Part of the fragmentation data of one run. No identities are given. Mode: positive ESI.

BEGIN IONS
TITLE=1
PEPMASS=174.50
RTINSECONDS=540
55.055 29
59.050 22
65.040 24
67.056 38
69.070 22
70.066 40
73.065 25
77.039 32
79.055 35
81.071 24
84.960 20
91.056 42
93.068 23
95.055 23
105.070 36
107.050 25
115.054 20
120.082 29
128.065 22
130.067 21
130.083 26
133.063 40
135.044 48
145.059 23
149.022 93
154.070 37
157.100 24
158.098 32
159.090 37
161.094 50
162.052 52
162.113 100
163.042 41
163.120 33
165.069 29
171.148 20
END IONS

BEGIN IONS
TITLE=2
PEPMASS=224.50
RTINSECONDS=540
91.055 27
93.070 19
107.083 17
111.118 17
115.055 22
117.058 34
118.067 58
121.029 19
129.071 23
130.067 64
131.080 22
132.080 30
141.008 24
142.067 31
143.074 18
144.083 16
145.101 18
146.060 34
149.025 75
159.067 24
159.091 50
160.075 17
165.055 42
170.065 28
177.057 21
179.071 47
188.070 74
193.087 51
201.049 17
201.103 33
205.160 100
206.082 34
217.108 26
219.058 30
219.175 18
220.184 27
END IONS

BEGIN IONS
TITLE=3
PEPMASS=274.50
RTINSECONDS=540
121.030 4
149.025 100
150.028 10
205.088 9
239.093 5
END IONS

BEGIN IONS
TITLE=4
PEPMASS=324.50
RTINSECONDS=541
120.081 27
133.088 53
143.082 24
148.061 24
165.088 28
177.105 39
182.085 25
183.094 21
187.103 25
193.099 29
195.093 21
199.168 25
223.125 23
225.118 23
233.123 27
235.109 22
279.124 39
283.107 43
291.145 29
297.143 28
301.143 100
303.125 32
303.238 25
304.148 30
305.106 32
305.166 32
307.268 22
309.128 27
311.224 35
312.166 22
313.117 31
315.132 31
317.119 37
318.196 42
319.139 47
320.169 25
END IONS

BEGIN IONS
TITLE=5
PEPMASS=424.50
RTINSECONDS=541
69.034 16
89.059 81
131.073 14
133.086 100
134.091 14
155.070 15
177.113 52
219.124 21
221.138 17
241.140 15
263.152 14
291.137 16
295.104 19
307.176 22
327.207 18
341.024 16
371.231 16
384.238 31
392.753 22
393.249 19
399.263 16
403.163 17
404.176 14
404.235 88
404.736 32
405.232 23
407.207 15
409.191 15
412.748 78
413.247 47
414.241 21
415.259 30
419.229 14
421.194 20
421.254 50
421.767 21
END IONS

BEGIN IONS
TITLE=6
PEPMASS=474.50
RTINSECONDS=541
89.060 25
133.086 49
147.067 27
177.112 25
195.123 18
207.031 28
221.085 22
281.054 15
295.103 21
341.020 86
342.024 19
343.019 22
369.126 20
370.127 15
429.089 61
430.096 20
431.081 15
443.285 71
444.293 18
445.121 100
446.124 28
447.124 15
451.194 16
451.257 19
453.212 28
457.272 36
458.283 15
459.173 23
459.291 32
460.313 20
461.192 15
462.144 20
463.198 17
465.271 91
467.252 19
472.271 18
END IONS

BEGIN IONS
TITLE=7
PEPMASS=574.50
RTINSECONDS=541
89.058 39
133.086 70
155.072 11
177.112 34
195.123 15
221.139 11
239.148 18
243.123 13
283.179 15
542.281 15
543.294 16
545.319 82
545.824 50
546.328 16
547.335 19
551.214 15
551.288 11
552.306 11
553.836 100
554.336 70
554.840 25
555.334 12
556.314 17
562.348 95
562.850 61
563.351 26
564.301 32
564.364 37
564.800 20
565.289 21
567.333 35
567.836 11
569.312 29
570.345 14
571.279 20
572.817 27
END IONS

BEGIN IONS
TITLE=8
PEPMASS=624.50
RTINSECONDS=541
89.060 21
133.088 57
177.114 20
221.091 20
283.179 16
355.072 89
356.070 21
357.068 17
587.327 27
589.349 17
591.366 33
597.864 27
604.365 39
605.295 19
605.362 22
606.366 55
606.877 17
607.228 25
607.351 30
608.388 100
609.304 41
609.385 36
610.188 98
610.381 23
610.775 16
611.189 76
611.297 19
612.192 50
613.202 32
613.359 42
614.170 16
614.350 18
615.286 17
618.378 16
620.364 18
622.369 19
END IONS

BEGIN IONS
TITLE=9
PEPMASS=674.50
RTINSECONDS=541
120.082 50
177.089 100
178.092 11
235.112 17
240.139 11
253.123 19
324.159 41
325.163 10
382.176 21
497.206 31
498.203 10
594.225 10
610.754 14
611.251 38
612.244 12
645.758 12
652.413 11
654.269 45
654.771 33
655.269 15
657.295 14
663.276 26
663.773 21
664.277 15
END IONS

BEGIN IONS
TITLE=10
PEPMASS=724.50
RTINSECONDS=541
120.082 35
177.089 100
178.091 40
235.111 18
324.160 56
382.176 18
497.205 24
611.249 25
654.270 34
654.770 30
689.788 14
690.285 17
698.792 76
699.293 76
699.795 55
700.299 24
700.791 15
701.269 14
701.400 18
709.784 59
710.286 41
710.788 20
713.335 16
717.374 73
717.774 66
718.273 48
718.373 23
718.778 26
719.391 18
720.777 50
721.279 37
721.780 17
END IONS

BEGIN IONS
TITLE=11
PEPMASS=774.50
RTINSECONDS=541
757.366 22
758.371 8
758.729 4
759.376 6
761.397 100
762.403 39
763.409 25
764.421 10
765.450 6
767.468 7
769.723 4
770.226 5
END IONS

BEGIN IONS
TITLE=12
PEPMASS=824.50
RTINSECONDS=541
789.180 5
794.497 5
797.496 4
797.744 7
798.000 5
798.498 5
801.392 97
802.397 38
802.497 4
803.392 16
804.388 9
805.422 100
806.428 38
807.449 40
808.468 21
809.476 8
811.510 4
813.504 4
816.510 4
824.491 95
END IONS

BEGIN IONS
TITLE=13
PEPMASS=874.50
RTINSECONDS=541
692.263 18
841.506 13
850.527 14
851.522 12
852.778 10
853.291 18
856.278 11
857.338 100
857.868 12
858.336 48
858.529 15
858.860 12
859.024 14
859.213 14
859.402 28
860.393 14
861.517 14
862.014 10
862.519 12
863.039 10
863.233 11
863.537 14
864.038 10
864.399 12
864.508 14
867.869 12
868.273 10
868.522 35
868.836 14
869.329 19
869.530 16
870.534 13
871.529 10
872.535 23
872.887 15
874.493 18
END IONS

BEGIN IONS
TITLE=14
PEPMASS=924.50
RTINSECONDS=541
698.792 86
699.297 90
699.785 42
900.560 59
900.898 34
901.325 33
902.502 46
903.375 40
903.560 38
904.553 46
905.577 56
907.422 36
907.522 37
908.889 37
909.565 69
909.904 53
910.232 72
911.229 34
912.548 100
913.542 69
914.240 51
914.566 66
914.900 54
915.242 99
915.552 77
915.909 50
916.874 46
917.550 42
918.906 34
919.564 54
919.894 62
920.569 40
921.464 37
921.561 39
922.232 34
922.554 36
END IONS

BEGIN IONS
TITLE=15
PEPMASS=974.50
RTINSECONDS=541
740.262 12
946.586 21
946.934 11
947.262 15
947.595 14
951.254 14
951.480 18
951.565 13
951.926 24
952.256 32
952.593 44
952.918 17
953.258 12
953.576 12
954.278 18
956.580 16
956.927 11
957.269 16
957.566 26
958.550 13
959.249 12
959.576 20
961.586 13
962.274 12
962.582 12
964.469 15
965.464 28
966.248 12
966.492 13
969.597 12
971.383 100
972.375 94
972.567 12
END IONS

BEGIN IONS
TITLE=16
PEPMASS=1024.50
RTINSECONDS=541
983.617 28
983.954 25
988.616 21
988.945 22
989.287 39
989.620 30
989.940 28
990.300 25
993.609 22
996.603 29
996.925 26
1001.601 45
1002.610 27
1003.579 22
1009.301 49
1009.490 22
1009.586 23
1010.618 21
1011.303 30
1011.607 25
1016.602 38
1017.272 33
1018.608 100
1019.297 24
1019.599 63
1019.961 22
1020.314 27
1020.612 36
1020.969 30
1021.552 24
1021.624 22
END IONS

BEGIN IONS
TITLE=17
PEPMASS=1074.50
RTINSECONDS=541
909.336 10
926.356 15
1045.604 14
1046.632 13
1051.636 11
1052.268 10
1053.277 19
1053.537 15
1053.610 10
1054.616 11
1055.517 13
1056.400 11
1056.968 9
1058.622 10
1062.634 100
1063.016 19
1063.288 34
1063.519 23
1063.639 43
1063.779 25
1064.018 16
1064.280 20
1064.637 29
1065.634 11
1067.590 69
1068.273 14
1068.589 50
1069.010 11
1069.271 9
1069.490 10
1069.594 20
1070.344 9
1070.454 12
1071.432 45
1072.441 23
1072.774 10
END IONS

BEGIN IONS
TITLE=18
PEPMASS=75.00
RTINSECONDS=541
53.001 18
56.048 5
59.051 100
60.047 5
60.083 5
61.033 12
65.038 5
69.043 25
70.065 5
72.045 4
73.063 6
END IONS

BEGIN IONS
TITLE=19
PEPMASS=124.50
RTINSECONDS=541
55.055 11
57.032 7
57.067 10
58.065 44
59.048 28
59.074 19
65.039 17
69.069 12
70.064 19
72.081 6
73.064 20
77.041 9
81.068 6
84.043 8
84.957 6
89.058 9
91.054 16
92.049 6
93.032 6
93.062 11
94.061 6
96.072 6
102.051 8
107.076 6
109.009 8
109.069 12
114.089 16
115.056 6
116.067 10
117.067 6
118.085 100
119.089 8
120.081 14
121.028 16
121.087 7
122.096 10
END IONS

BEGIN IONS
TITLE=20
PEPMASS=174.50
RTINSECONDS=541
59.049 31
65.038 28
67.054 29
70.066 35
73.065 42
79.054 28
91.056 46
93.071 42
105.071 23
107.048 50
115.055 28
117.067 28
128.063 37
129.070 25
130.076 52
133.064 33
135.045 84
135.104 62
141.074 24
142.072 24
143.117 30
147.076 23
149.026 81
149.100 25
151.030 26
155.100 32
157.093 50
160.101 29
161.097 35
162.057 75
162.114 100
163.042 80
163.121 38
165.095 24
170.097 22
172.109 42
END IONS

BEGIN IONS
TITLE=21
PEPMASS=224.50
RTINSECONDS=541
77.039 26
91.055 29
115.056 29
117.061 33
118.066 43
119.084 24
129.072 19
130.067 84
132.083 28
133.101 20
141.010 26
142.071 25
143.074 25
144.084 20
145.103 23
146.061 33
148.087 24
149.025 100
159.067 19
159.094 60
160.077 35
165.054 44
170.063 19
177.057 19
179.073 43
188.072 73
193.085 62
201.050 22
201.106 55
205.096 19
205.161 58
206.081 34
212.129 21
219.061 28
219.179 24
220.183 33
END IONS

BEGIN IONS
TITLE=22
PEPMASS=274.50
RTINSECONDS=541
149.024 100
150.027 14
205.089 8
239.092 5
269.090 4
END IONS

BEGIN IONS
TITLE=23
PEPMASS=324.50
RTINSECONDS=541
87.045 36
89.058 50
111.113 30
121.104 31
133.086 59
173.083 48
177.113 60
180.104 33
185.106 45
187.097 55
197.927 56
199.172 42
203.084 43
207.116 35
231.165 39
233.122 33
245.145 32
277.102 31
283.111 35
295.199 51
301.138 100
301.210 34
302.145 64
303.096 50
305.217 48
306.110 41
310.169 42
311.115 31
311.158 36
312.172 44
315.146 64
317.114 82
318.195 39
319.129 37
321.137 50
321.190 40
END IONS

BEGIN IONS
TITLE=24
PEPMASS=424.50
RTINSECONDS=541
69.034 11
73.029 12
87.044 10
89.061 85
131.072 11
133.087 100
149.024 9
155.072 12
175.101 15
177.114 61
195.125 11
199.130 10
221.140 19
239.147 9
263.147 11
305.160 11
371.233 15
384.239 56
384.741 18
392.749 39
393.254 18
399.255 9
401.267 10
403.212 11
404.235 50
404.734 19
409.197 13
411.208 11
412.747 48
413.248 39
415.184 13
415.259 11
416.250 13
417.213 11
419.238 11
421.260 30
END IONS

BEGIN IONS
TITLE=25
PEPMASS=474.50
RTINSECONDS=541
89.060 23
133.086 38
147.068 32
177.114 15
207.033 15
221.085 30
281.055 26
295.108 31
341.019 91
342.019 26
343.016 29
369.122 37
370.131 19
371.229 17
429.087 100
430.092 34
431.085 23
443.284 82
445.122 90
446.123 60
447.118 32
448.116 15
451.205 26
453.211 32
455.199 17
457.270 28
458.292 18
459.174 20
459.279 17
460.177 15
460.291 20
462.154 25
463.154 19
463.234 19
465.263 73
466.271 16
END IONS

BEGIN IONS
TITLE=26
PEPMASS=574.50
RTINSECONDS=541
89.060 33
133.087 68
155.071 11
177.113 30
195.123 17
239.151 16
243.126 15
283.176 12
287.151 16
331.176 12
501.294 11
542.286 13
543.299 15
545.321 81
545.818 39
546.321 17
547.335 11
553.229 12
553.832 100
554.329 69
554.832 26
555.334 17
556.300 13
560.327 12
562.346 79
562.846 43
563.351 22
564.303 30
564.357 29
564.801 14
565.255 12
565.340 13
567.330 23
569.310 35
570.308 13
572.810 16
END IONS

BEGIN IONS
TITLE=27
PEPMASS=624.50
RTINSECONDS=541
89.059 15
133.086 41
177.112 28
221.085 17
281.052 17
355.070 67
356.073 24
357.063 18
445.246 18
587.327 23
591.365 32
597.852 21
598.365 20
603.325 17
604.364 39
605.352 18
606.367 40
606.885 15
608.385 81
609.235 17
609.296 17
609.388 22
610.181 100
611.184 61
611.274 40
612.188 40
613.190 28
613.336 43
614.186 16
614.352 22
618.385 14
619.322 14
622.290 15
END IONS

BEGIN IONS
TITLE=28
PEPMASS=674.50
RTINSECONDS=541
120.082 54
177.089 100
178.091 16
235.110 19
240.137 12
253.122 22
324.158 44
337.153 11
382.175 22
497.199 34
498.198 14
594.220 15
610.751 17
611.249 42
612.238 13
645.757 13
652.414 13
654.267 42
654.768 36
655.270 18
657.299 19
663.272 29
663.771 31
664.273 16
END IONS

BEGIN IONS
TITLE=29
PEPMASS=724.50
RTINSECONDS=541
120.082 32
177.089 86
178.091 12
235.111 15
324.158 42
382.175 14
497.201 22
611.250 21
654.266 26
654.768 20
690.284 14
698.789 78
699.290 100
699.794 45
700.295 20
700.788 14
701.390 15
709.781 49
710.284 42
710.784 20
713.339 13
717.371 61
717.768 65
718.270 40
718.368 16
718.771 30
719.378 19
720.774 44
721.274 35
721.775 20
722.276 12
END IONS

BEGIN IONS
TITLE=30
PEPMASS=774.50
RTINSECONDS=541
133.084 4
757.357 19
758.363 8
759.357 4
761.389 100
762.393 35
763.404 23
764.409 10
767.457 11
768.459 8
770.227 5
END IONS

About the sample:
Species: Homo sapiens
Mass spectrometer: TripleTOF 5600+
Method: SWATH positive mode
Clinical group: NASH with hepatocellular carcinoma
Material: serum
Dataset: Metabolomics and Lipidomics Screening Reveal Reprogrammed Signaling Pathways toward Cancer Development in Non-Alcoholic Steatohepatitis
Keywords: NASH, HCC, Cancer, Metabolomics
